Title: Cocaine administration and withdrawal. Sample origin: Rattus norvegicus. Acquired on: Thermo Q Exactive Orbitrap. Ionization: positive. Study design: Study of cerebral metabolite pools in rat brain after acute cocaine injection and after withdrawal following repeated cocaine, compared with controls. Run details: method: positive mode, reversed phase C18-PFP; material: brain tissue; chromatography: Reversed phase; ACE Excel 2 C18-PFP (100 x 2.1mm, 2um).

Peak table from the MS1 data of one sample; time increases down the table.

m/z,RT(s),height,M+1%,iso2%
414.2,296,2.8e4,-,-
385.2,296,2.7e4,-,-
447.2,296,2.7e4,-,-
384.3,296,2.6e4,-,-
253.1,296,8.0e4,-,-
263.0,296,7.8e4,-,-
405.9,296,4.0e4,-,-
405.1,296,3.3e4,-,-
308.2,296,3.0e4,-,-
365.1,296,2.9e4,-,-
408.3,296,2.8e4,-,-
270.1,297,1.0e5,-,-
293.2,297,5.2e4,-,-
415.3,297,5.0e4,-,-
514.3,297,2.8e4,-,-
416.5,297,2.7e4,-,-
244.1,297,7.7e4,-,-
113.2,297,3.6e4,-,-
436.4,297,3.0e4,-,-
416.2,297,2.6e4,-,-
505.9,298,7.0e4,33,-
505.1,298,3.2e4,-,-
511.3,298,3.2e4,-,-
268.1,298,6.1e4,-,-
505.6,298,4.8e4,48,-
395.2,298,3.4e4,-,-
500.2,298,3.4e4,41,-
238.1,299,3.7e4,-,-
489.2,299,3.0e4,-,-
482.2,299,2.7e4,-,-
201.0,300,7.5e4,-,-
451.2,300,6.1e4,43,-
473.5,300,5.2e4,32,-
466.2,300,4.0e4,-,-
465.1,300,2.7e4,-,-
498.1,300,1.0e5,46,-
343.3,300,7.0e4,-,-
338.2,300,6.2e4,-,-
231.2,300,6.1e4,-,-
350.2,300,6.1e4,-,-
